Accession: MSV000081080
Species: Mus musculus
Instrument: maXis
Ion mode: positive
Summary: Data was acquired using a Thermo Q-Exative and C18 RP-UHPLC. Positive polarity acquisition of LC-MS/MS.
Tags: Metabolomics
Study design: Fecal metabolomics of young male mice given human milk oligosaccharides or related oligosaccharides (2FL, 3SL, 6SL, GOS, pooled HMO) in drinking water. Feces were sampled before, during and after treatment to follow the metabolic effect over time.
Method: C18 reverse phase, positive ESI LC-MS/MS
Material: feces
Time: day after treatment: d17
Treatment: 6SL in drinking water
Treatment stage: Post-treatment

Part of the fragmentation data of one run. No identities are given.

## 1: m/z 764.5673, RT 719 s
#	mass/charge	rel_int
1	764.563	100
2	761.249	9
3	745.884	26
4	745.552	29
5	745.213	82
6	744.878	52
7	744.438	7
8	738.548	12
9	733.292	7
10	729.516	8
11	708.270	7
12	641.991	7
13	621.463	8
14	618.436	7
15	612.941	8
16	612.434	7
17	554.907	7
18	525.383	8
19	505.353	7
20	480.002	8
21	467.334	13
22	447.320	11
23	440.956	8
24	438.828	7
25	438.300	11
26	429.801	7
27	429.301	8
28	409.304	8
29	389.264	12
30	373.269	7
31	361.144	7
32	351.239	13
33	343.256	8
34	270.989	7
35	221.012	7
36	165.108	10

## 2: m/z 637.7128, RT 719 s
#	mass/charge	rel_int
1	637.714	100
2	633.657	10
3	629.336	9
4	623.425	9
5	620.950	10
6	596.452	10
7	591.143	9
8	584.419	10
9	583.920	9
10	571.758	10
11	540.369	12
12	525.889	9
13	512.360	11
14	496.355	17
15	491.340	9
16	491.137	12
17	474.322	9
18	467.334	17
19	463.440	9
20	443.158	9
21	431.241	9
22	389.281	10
23	386.255	9
24	353.889	10
25	327.249	9
26	315.206	9
27	278.200	11
28	235.075	9
29	172.121	11
30	155.075	12
31	89.062	9

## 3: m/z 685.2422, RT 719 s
#	mass/charge	rel_int
1	685.241	100
2	683.216	18
3	683.180	18
4	682.243	18
5	682.001	21
6	681.729	23
7	681.565	18
8	676.550	23
9	662.472	17
10	649.235	18
11	648.724	20
12	643.428	17
13	627.437	18
14	623.435	21
15	620.942	18
16	616.895	18
17	598.941	18
18	511.860	18
19	460.329	27
20	455.301	18
21	449.281	18
22	424.305	22
23	421.292	17
24	405.272	17
25	397.268	18
26	391.263	21
27	388.264	26
28	343.241	19
29	341.972	17
30	323.222	18
31	301.221	17
32	262.704	17
33	215.158	22
34	212.112	18
35	201.137	19
36	89.059	18

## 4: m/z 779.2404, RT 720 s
#	mass/charge	rel_int
1	779.240	100
2	777.067	3
3	776.799	3
4	744.057	3
5	734.194	3
6	729.418	3
7	717.995	3
8	648.125	3
9	641.478	3
10	612.940	3
11	583.403	3
12	563.400	4
13	547.896	4
14	525.874	3
15	524.859	3
16	496.349	4
17	467.838	4
18	467.367	3
19	438.316	4
20	402.280	3
21	375.258	3
22	335.230	3
23	293.726	3
24	215.160	3
25	175.146	3
26	117.093	4

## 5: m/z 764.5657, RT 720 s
#	mass/charge	rel_int
1	764.562	100
2	762.933	3
3	762.274	4
4	760.904	4
5	759.231	4
6	745.896	8
7	745.542	15
8	745.212	20
9	744.880	25
10	744.186	4
11	740.528	4
12	738.561	4
13	729.772	5
14	729.053	4
15	720.356	4
16	706.524	4
17	648.980	4
18	587.416	4
19	563.396	5
20	505.368	5
21	496.355	8
22	466.325	4
23	439.812	5
24	438.811	4
25	438.310	5
26	409.784	7
27	409.292	4
28	379.259	4
29	347.141	4
30	294.957	3
31	273.202	4
32	233.186	5
33	215.155	6
34	206.150	3
35	175.146	4

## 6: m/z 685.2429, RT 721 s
#	mass/charge	rel_int
1	685.238	100
2	683.482	11
3	682.496	11
4	681.740	23
5	673.311	14
6	670.729	11
7	670.462	12
8	650.450	17
9	649.213	24
10	634.953	11
11	582.411	11
12	536.721	13
13	519.857	11
14	519.368	11
15	509.487	11
16	504.349	13
17	492.018	11
18	474.655	12
19	467.793	11
20	454.995	11
21	446.802	12
22	437.243	10
23	417.253	18
24	402.268	11
25	388.774	15
26	381.069	11
27	366.242	32
28	339.168	10
29	316.714	12
30	267.179	12
31	216.975	12
32	172.119	12

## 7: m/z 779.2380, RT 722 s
#	mass/charge	rel_int
1	779.240	100
2	777.564	2
3	763.300	2
4	749.941	2
5	744.138	2
6	737.557	3
7	707.268	2
8	664.477	2
9	605.930	2
10	583.430	2
11	577.943	2
12	576.419	2
13	574.907	2
14	563.404	2
15	547.383	2
16	525.388	3
17	518.872	3
18	518.365	4
19	491.345	2
20	467.334	3
21	438.815	3
22	438.319	4
23	438.288	2
24	431.306	5
25	402.280	3
26	322.717	2
27	315.215	2
28	248.178	2
29	233.200	3
30	186.134	3
31	180.929	2
32	117.097	6

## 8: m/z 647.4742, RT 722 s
#	mass/charge	rel_int
1	645.126	59
2	641.442	65
3	638.890	67
4	627.196	73
5	611.439	63
6	609.641	58
7	597.403	58
8	558.153	66
9	548.869	58
10	534.369	60
11	526.886	64
12	525.933	66
13	519.869	96
14	480.184	58
15	467.329	100
16	454.821	64
17	443.170	93
18	435.295	75
19	432.286	69
20	430.291	58
21	409.291	85
22	395.264	60
23	394.277	58
24	392.928	63
25	371.772	61
26	357.219	58
27	351.234	67
28	327.241	93
29	299.175	68
30	179.120	64
31	177.022	66
32	157.136	70
33	135.110	65

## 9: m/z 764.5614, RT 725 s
#	mass/charge	rel_int
1	764.563	100
2	745.557	2
3	745.216	3
4	744.890	4
5	744.806	2
6	642.469	2
7	641.466	2
8	613.951	2
9	583.425	2
10	563.396	2
11	555.403	2
12	554.902	2
13	554.398	2
14	526.878	2
15	526.383	2
16	525.876	4
17	496.865	2
18	467.835	2
19	467.329	2
20	447.314	2
21	438.816	2
22	438.308	3
23	409.285	2
24	389.270	3
25	380.267	4
26	342.234	2
27	273.206	2
28	215.159	2
29	117.096	3
30	99.084	2

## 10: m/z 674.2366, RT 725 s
#	mass/charge	rel_int
1	674.237	100
2	672.481	17
3	670.482	20
4	659.505	16
5	656.457	13
6	650.942	13
7	646.532	13
8	638.248	16
9	628.657	15
10	599.422	15
11	569.415	22
12	542.410	14
13	532.061	14
14	526.887	13
15	525.380	13
16	497.333	14
17	495.420	13
18	475.491	14
19	461.336	15
20	439.245	13
21	438.816	16
22	424.804	15
23	373.246	22
24	369.166	15
25	361.230	17
26	339.210	14
27	337.263	16
28	302.900	13
29	199.008	13
30	181.017	13
31	151.093	14

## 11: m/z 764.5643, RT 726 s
#	mass/charge	rel_int
1	764.563	100
2	761.559	2
3	759.370	2
4	745.211	2
5	737.536	2
6	679.487	3
7	670.494	1
8	622.459	1
9	563.407	2
10	554.399	2
11	525.876	1
12	525.378	2
13	524.360	2
14	505.357	2
15	503.345	1
16	496.857	2
17	496.349	5
18	467.834	3
19	467.333	6
20	447.319	2
21	409.790	2
22	409.290	2
23	389.271	3
24	380.766	2
25	351.245	1
26	322.224	1
27	186.132	2
28	117.099	2

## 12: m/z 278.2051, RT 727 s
#	mass/charge	rel_int
1	278.202	44
2	260.175	14
3	246.116	14
4	236.094	13
5	233.144	42
6	220.140	14
7	219.136	13
8	218.122	69
9	205.112	13
10	204.104	25
11	203.099	20
12	203.011	12
13	202.086	12
14	194.120	13
15	193.116	43
16	192.099	33
17	191.093	100
18	185.106	13
19	179.096	39
20	178.087	13
21	177.139	17
22	176.087	13
23	165.169	13
24	158.078	13
25	155.092	27
26	149.028	12
27	143.972	15
28	142.087	15
29	141.079	15
30	135.932	13
31	129.078	37
32	123.048	12
33	117.076	45
34	105.076	51
35	91.059	37
36	70.004	12

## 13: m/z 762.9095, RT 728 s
#	mass/charge	rel_int
1	759.887	31
2	738.531	40
3	737.537	48
4	719.705	33
5	679.496	61
6	621.453	30
7	612.436	28
8	583.928	34
9	583.430	49
10	554.395	49
11	525.885	38
12	525.379	54
13	506.358	53
14	505.361	46
15	496.853	62
16	496.354	100
17	487.355	34
18	467.828	75
19	467.333	82
20	448.323	31
21	439.317	29
22	438.807	28
23	438.307	95
24	410.295	34
25	389.268	76
26	380.260	50
27	351.241	35
28	342.228	37
29	331.225	38
30	313.212	60
31	186.139	40
32	175.144	51
33	117.096	51

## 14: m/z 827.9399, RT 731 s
#	mass/charge	rel_int
1	827.932	100
2	825.589	12
3	817.538	13
4	794.735	12
5	781.541	12
6	780.226	18
7	779.899	15
8	779.560	56
9	779.240	36
10	778.897	17
11	778.831	12
12	764.560	11
13	752.771	13
14	737.531	16
15	707.483	12
16	651.477	12
17	627.443	12
18	601.143	11
19	529.283	11
20	517.350	12
21	516.875	13
22	511.412	11
23	489.330	12
24	482.345	11
25	475.324	12
26	431.807	14
27	417.787	11
28	406.283	11
29	387.250	12
30	379.236	11
31	366.245	14
32	351.248	11
33	247.843	14
34	165.106	16
35	157.131	13
36	142.941	12

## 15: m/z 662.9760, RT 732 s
#	mass/charge	rel_int
1	662.976	100
2	660.725	23
3	659.979	16
4	657.810	17
5	653.636	17
6	651.894	16
7	627.970	20
8	583.918	16
9	532.880	18
10	493.354	21
11	491.355	17
12	467.334	18
13	466.846	17
14	459.982	24
15	458.312	16
16	454.981	19
17	454.316	21
18	438.332	20
19	435.958	18
20	435.279	16
21	424.289	19
22	410.768	18
23	403.180	17
24	343.243	18
25	310.934	19
26	287.294	17
27	117.101	19

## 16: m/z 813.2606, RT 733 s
#	mass/charge	rel_int
1	813.266	82
2	810.880	13
3	808.566	12
4	775.796	14
5	774.218	12
6	766.277	14
7	766.240	15
8	765.906	13
9	765.561	32
10	765.226	48
11	764.897	93
12	764.560	100
13	764.227	56
14	764.101	24
15	763.662	15
16	745.238	14
17	724.892	12
18	721.775	14
19	721.524	12
20	674.208	12
21	670.491	13
22	662.858	12
23	649.729	13
24	496.348	18
25	489.344	12
26	467.835	13
27	453.809	13
28	438.321	15
29	415.294	12
30	402.805	15
31	264.889	12
32	257.848	13
33	215.151	13
34	133.096	14
35	115.082	14
36	81.038	12

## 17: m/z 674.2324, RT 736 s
#	mass/charge	rel_int
1	674.231	100
2	671.714	6
3	670.272	6
4	662.201	6
5	655.827	7
6	652.476	6
7	648.784	7
8	643.731	7
9	636.824	8
10	605.446	6
11	599.915	9
12	596.414	6
13	571.407	7
14	541.372	10
15	484.683	11
16	474.176	6
17	467.325	9
18	460.838	6
19	419.280	6
20	409.299	9
21	408.277	6
22	377.239	6
23	371.249	7
24	366.747	6
25	309.183	6
26	163.007	7
27	158.970	7
28	151.092	7
29	147.048	6
30	108.091	6

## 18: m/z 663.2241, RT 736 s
#	mass/charge	rel_int
1	663.223	100
2	661.473	4
3	656.998	4
4	656.321	5
5	644.387	4
6	627.935	5
7	620.451	4
8	613.203	5
9	600.460	4
10	569.892	5
11	562.380	4
12	526.868	5
13	504.362	4
14	497.330	4
15	492.337	5
16	487.335	4
17	461.807	7
18	460.308	4
19	453.314	5
20	450.982	6
21	417.288	4
22	405.314	4
23	377.932	4
24	374.243	6
25	342.241	5
26	108.093	5

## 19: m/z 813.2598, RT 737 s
#	mass/charge	rel_int
1	813.261	100
2	808.750	6
3	807.167	6
4	799.279	6
5	798.437	6
6	793.910	7
7	780.284	7
8	769.554	6
9	765.909	6
10	765.563	21
11	765.227	23
12	764.892	44
13	764.563	66
14	764.225	45
15	763.932	7
16	718.060	7
17	714.012	6
18	676.975	6
19	634.974	7
20	598.429	11
21	541.376	6
22	525.366	10
23	483.332	8
24	461.073	7
25	453.307	7
26	448.313	7
27	441.228	6
28	438.812	8
29	438.306	15
30	431.304	6
31	419.280	8
32	380.262	8
33	310.789	6
34	206.143	7
35	157.143	7
36	157.111	6

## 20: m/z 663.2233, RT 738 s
#	mass/charge	rel_int
1	663.223	100
2	660.580	6
3	659.507	6
4	656.585	9
5	653.116	8
6	635.925	5
7	635.444	7
8	623.093	5
9	618.763	6
10	612.431	5
11	599.433	6
12	589.419	5
13	548.382	8
14	540.875	6
15	519.848	5
16	490.328	6
17	479.994	6
18	467.335	9
19	431.295	6
20	430.978	6
21	410.280	6
22	409.788	6
23	403.271	6
24	395.781	6
25	374.246	6
26	291.860	5
27	273.164	5
28	236.184	5
29	191.034	6
30	133.086	6

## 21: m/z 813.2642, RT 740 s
#	mass/charge	rel_int
1	813.265	100
2	811.588	9
3	793.987	13
4	780.044	7
5	769.282	7
6	766.236	7
7	765.561	14
8	765.231	29
9	764.903	35
10	764.559	45
11	764.225	44
12	763.536	8
13	754.811	8
14	733.612	7
15	726.200	8
16	679.507	7
17	665.487	10
18	625.972	8
19	570.407	7
20	540.883	15
21	489.349	10
22	473.987	7
23	453.816	8
24	447.304	7
25	443.316	8
26	431.306	7
27	429.310	7
28	424.881	8
29	365.140	7
30	328.212	8
31	317.234	7
32	303.202	7
33	299.698	7
34	288.208	9
35	201.140	8
36	157.124	7

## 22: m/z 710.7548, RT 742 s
#	mass/charge	rel_int
1	710.758	100
2	707.769	14
3	706.839	14
4	675.229	14
5	674.976	21
6	674.486	26
7	673.985	15
8	656.981	15
9	636.745	14
10	633.799	15
11	629.460	15
12	625.792	16
13	577.908	14
14	504.352	15
15	504.014	14
16	497.371	14
17	494.679	15
18	479.978	15
19	454.981	15
20	446.826	14
21	439.285	17
22	427.163	15
23	417.289	15
24	369.261	14
25	368.253	14
26	367.262	15
27	344.235	14
28	342.235	14
29	333.011	15
30	217.132	16
31	208.152	15
32	202.133	17
33	166.097	14
34	160.972	16
35	158.966	14
36	147.111	14

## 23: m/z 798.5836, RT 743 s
#	mass/charge	rel_int
1	798.581	100
2	769.547	6
3	718.917	4
4	700.002	6
5	684.001	4
6	661.985	4
7	635.474	5
8	605.445	5
9	605.417	5
10	583.483	4
11	579.848	5
12	547.384	4
13	525.397	4
14	521.322	5
15	516.354	5
16	489.847	4
17	489.337	4
18	488.331	5
19	460.824	4
20	433.307	5
21	431.303	7
22	389.273	4
23	387.780	6
24	380.769	4
25	373.746	4
26	322.219	5
27	315.383	5
28	302.217	5
29	247.848	5
30	243.176	5
31	237.171	4
32	226.963	9
33	192.179	5
34	179.125	5
35	99.087	5
36	90.982	4

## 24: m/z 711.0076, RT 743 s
#	mass/charge	rel_int
1	711.012	100
2	706.778	24
3	692.015	25
4	677.745	25
5	673.992	29
6	663.989	30
7	658.464	24
8	651.465	31
9	635.960	27
10	634.968	32
11	598.436	25
12	592.061	25
13	547.390	24
14	541.869	26
15	537.357	25
16	533.386	27
17	527.043	29
18	525.820	31
19	500.691	28
20	499.336	28
21	468.818	24
22	460.368	24
23	460.321	24
24	453.814	25
25	453.314	32
26	440.776	25
27	439.296	31
28	437.306	24
29	431.782	23
30	415.956	29
31	374.247	48
32	366.236	25
33	316.974	28
34	305.992	26
35	257.151	27
36	231.076	24

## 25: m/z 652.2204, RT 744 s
#	mass/charge	rel_int
1	652.218	100
2	649.446	9
3	648.714	10
4	648.293	7
5	614.437	6
6	518.022	7
7	496.850	7
8	490.354	6
9	455.332	6
10	447.321	6
11	438.313	6
12	429.296	6
13	425.974	6
14	422.293	6
15	388.764	10
16	373.243	7
17	352.094	6
18	337.064	6
19	323.713	6
20	315.199	6
21	190.022	6
22	186.128	6
23	127.044	7
24	99.083	6

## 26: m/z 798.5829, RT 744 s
#	mass/charge	rel_int
1	798.582	100
2	791.229	4
3	786.567	5
4	781.567	4
5	778.176	6
6	761.523	4
7	743.766	6
8	737.598	4
9	681.031	4
10	679.462	4
11	609.256	4
12	547.888	4
13	518.863	4
14	505.359	5
15	489.343	7
16	460.876	5
17	451.810	4
18	447.312	7
19	437.801	5
20	437.295	4
21	431.297	4
22	429.337	4
23	409.286	4
24	403.255	4
25	402.784	4
26	389.272	5
27	380.767	4
28	380.257	5
29	371.262	6
30	367.078	4
31	351.242	4
32	322.716	4
33	247.051	4
34	237.168	4
35	228.833	5
36	122.007	4

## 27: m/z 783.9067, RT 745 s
#	mass/charge	rel_int
1	783.906	100
2	782.302	4
3	780.679	4
4	779.513	4
5	765.919	4
6	765.272	4
7	765.231	4
8	764.886	4
9	764.565	13
10	747.794	4
11	737.542	5
12	728.528	4
13	690.370	4
14	661.442	4
15	641.955	4
16	603.437	4
17	496.345	4
18	438.819	4
19	438.301	6
20	408.771	4
21	389.271	6
22	375.266	4
23	374.262	4
24	358.234	4
25	342.735	7
26	313.717	4
27	309.242	4
28	267.191	4
29	244.182	4
30	235.171	4
31	233.187	4
32	186.130	4
33	132.997	4
34	97.118	5

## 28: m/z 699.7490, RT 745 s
#	mass/charge	rel_int
1	699.748	100
2	696.504	18
3	695.994	11
4	685.026	13
5	681.000	19
6	663.655	11
7	663.480	11
8	620.441	12
9	619.951	13
10	584.925	12
11	584.398	13
12	577.410	11
13	570.903	12
14	561.405	11
15	498.856	11
16	497.354	11
17	483.341	12
18	463.980	15
19	432.275	11
20	403.269	13
21	402.266	13
22	396.259	11
23	388.773	13
24	388.267	11
25	380.263	11
26	349.205	11
27	343.228	18
28	329.259	21
29	294.955	11
30	221.010	11
31	191.136	11
32	180.116	11
33	172.123	13
34	158.972	16
35	103.119	13
36	90.980	13

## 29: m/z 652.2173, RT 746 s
#	mass/charge	rel_int
1	652.218	100
2	648.962	5
3	648.729	7
4	648.445	6
5	648.380	6
6	625.333	6
7	553.365	5
8	503.342	8
9	497.862	6
10	497.831	6
11	496.843	7
12	489.356	7
13	467.325	8
14	460.339	8
15	454.662	5
16	453.315	5
17	412.784	6
18	409.798	6
19	382.250	6
20	333.207	9
21	271.163	6
22	264.193	6
23	237.892	6
24	172.128	5
25	158.975	6

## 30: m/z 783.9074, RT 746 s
#	mass/charge	rel_int
1	783.909	100
2	781.279	4
3	780.290	3
4	780.199	3
5	779.169	3
6	778.564	4
7	771.651	3
8	767.598	3
9	765.231	5
10	764.553	7
11	764.235	3
12	756.119	3
13	747.778	3
14	737.537	3
15	710.744	4
16	662.472	3
17	641.972	4
18	612.962	3
19	597.080	3
20	574.086	4
21	554.396	3
22	516.387	3
23	496.350	5
24	467.339	5
25	466.334	3
26	447.298	4
27	438.311	11
28	409.283	3
29	352.247	3
30	342.249	3
31	322.216	7
32	306.219	3
33	186.131	7
34	175.144	4
35	157.118	3
36	97.069	4

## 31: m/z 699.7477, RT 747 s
#	mass/charge	rel_int
1	699.748	100
2	695.546	8
3	674.474	8
4	671.519	9
5	664.469	8
6	663.465	8
7	652.222	8
8	646.776	9
9	599.389	8
10	554.415	9
11	547.396	7
12	519.350	13
13	504.346	8
14	504.016	8
15	483.992	9
16	476.325	8
17	469.340	8
18	459.316	9
19	451.311	8
20	447.294	15
21	435.966	9
22	422.302	9
23	421.269	7
24	417.288	13
25	415.949	8
26	403.263	8
27	367.741	9
28	364.250	8
29	351.233	8
30	317.226	8
31	315.200	9
32	229.095	8
33	186.134	8
34	158.971	9
35	90.980	8
36	87.045	9

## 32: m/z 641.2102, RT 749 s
#	mass/charge	rel_int
1	641.210	100
2	637.688	19
3	637.582	18
4	634.519	22
5	627.443	31
6	615.110	19
7	612.426	20
8	584.392	19
9	562.372	18
10	504.868	22
11	496.855	27
12	454.654	18
13	438.697	20
14	438.291	30
15	417.280	20
16	373.265	19
17	366.251	17
18	352.232	18
19	343.239	34
20	327.237	24
21	325.227	27
22	315.207	25
23	240.123	20
24	231.002	23
25	227.116	18
26	163.010	18
27	126.982	18
28	89.067	19

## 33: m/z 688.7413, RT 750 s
#	mass/charge	rel_int
1	688.748	100
2	685.006	10
3	674.225	12
4	642.453	10
5	635.977	9
6	605.435	10
7	595.422	13
8	569.892	11
9	512.343	9
10	511.358	10
11	499.021	9
12	491.337	11
13	483.337	9
14	467.335	18
15	459.990	12
16	455.307	10
17	453.282	9
18	431.338	10
19	392.947	13
20	388.259	11
21	365.758	10
22	343.221	10
23	342.738	10
24	303.200	10
25	185.010	10
26	172.118	10
27	165.109	11
28	147.017	11

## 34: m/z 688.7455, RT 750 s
#	mass/charge	rel_int
1	688.742	100
2	685.750	7
3	685.022	6
4	667.476	9
5	652.218	6
6	651.976	6
7	651.939	6
8	614.434	6
9	612.927	6
10	591.423	9
11	554.390	7
12	532.044	6
13	490.337	6
14	482.332	7
15	467.322	7
16	465.326	7
17	462.312	6
18	438.306	7
19	437.320	6
20	424.294	7
21	417.804	7
22	402.788	6
23	387.261	7
24	373.248	6
25	361.191	7
26	249.055	6
27	245.171	6
28	215.025	6
29	205.091	7
30	178.984	6

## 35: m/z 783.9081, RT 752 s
#	mass/charge	rel_int
1	783.908	100
2	778.980	2
3	747.796	2
4	745.460	2
5	738.528	3
6	737.531	2
7	710.511	2
8	679.488	3
9	667.230	2
10	641.966	2
11	612.940	2
12	612.435	2
13	583.924	2
14	583.411	2
15	563.408	2
16	554.897	3
17	554.396	4
18	525.371	3
19	505.355	2
20	496.853	3
21	496.354	3
22	467.330	3
23	447.319	3
24	447.061	2
25	438.307	3
26	409.286	3
27	408.298	2
28	313.213	3
29	158.974	2
30	157.112	2
31	117.097	3
32	99.081	2

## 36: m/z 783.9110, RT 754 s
#	mass/charge	rel_int
1	783.910	100
2	781.909	2
3	779.077	2
4	738.540	2
5	735.113	2
6	680.497	2
7	679.489	2
8	641.469	2
9	612.443	2
10	584.422	2
11	583.427	2
12	563.408	2
13	554.903	2
14	525.878	2
15	505.359	3
16	496.359	4
17	467.834	2
18	467.328	3
19	447.315	2
20	438.808	2
21	438.306	3
22	430.311	2
23	410.297	2
24	409.287	3
25	400.487	2
26	400.281	3
27	398.293	2
28	380.765	2
29	380.266	2
30	379.253	3
31	351.239	2
32	313.209	2
33	118.106	2

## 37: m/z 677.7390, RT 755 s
#	mass/charge	rel_int
1	677.737	100
2	675.480	13
3	671.994	12
4	648.176	13
5	640.966	13
6	533.863	18
7	505.773	11
8	496.361	16
9	489.349	20
10	476.325	13
11	467.998	13
12	452.305	13
13	440.983	12
14	432.305	11
15	427.170	13
16	412.284	16
17	410.270	12
18	409.274	11
19	408.266	12
20	371.752	11
21	371.269	14
22	330.119	12
23	299.074	14
24	288.103	11
25	273.128	15
26	205.026	12

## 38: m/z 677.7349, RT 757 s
#	mass/charge	rel_int
1	677.737	100
2	674.272	12
3	672.090	12
4	670.488	10
5	642.455	13
6	605.600	13
7	589.433	10
8	560.745	11
9	548.391	19
10	536.704	10
11	528.011	10
12	525.871	11
13	525.343	12
14	519.603	11
15	489.663	10
16	479.336	14
17	470.658	10
18	424.291	10
19	416.277	10
20	412.275	10
21	409.280	15
22	403.267	10
23	396.944	18
24	393.273	10
25	364.249	10
26	259.183	10
27	245.174	11
28	188.931	11

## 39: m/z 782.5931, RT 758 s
#	mass/charge	rel_int
1	779.890	51
2	737.536	39
3	679.486	41
4	670.481	57
5	642.455	42
6	632.452	43
7	612.960	41
8	612.448	48
9	583.921	38
10	554.396	63
11	525.888	40
12	525.378	49
13	496.856	62
14	496.351	83
15	487.350	59
16	467.827	39
17	467.336	50
18	438.815	39
19	438.314	78
20	409.293	60
21	380.262	74
22	371.769	44
23	351.748	49
24	342.231	45
25	117.094	100

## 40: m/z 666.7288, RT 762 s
#	mass/charge	rel_int
1	666.729	100
2	664.306	10
3	663.297	9
4	662.983	10
5	652.461	9
6	621.427	11
7	591.342	14
8	582.413	9
9	580.745	11
10	576.441	9
11	562.395	10
12	556.911	10
13	537.713	10
14	532.164	9
15	518.372	9
16	511.371	9
17	496.342	12
18	489.332	9
19	482.341	9
20	460.319	16
21	439.784	9
22	439.297	16
23	436.306	9
24	433.889	9
25	431.296	9
26	415.961	11
27	410.787	15
28	397.270	10
29	353.229	9
30	253.065	10
31	177.117	9
32	172.039	9
33	158.975	17
34	115.092	9
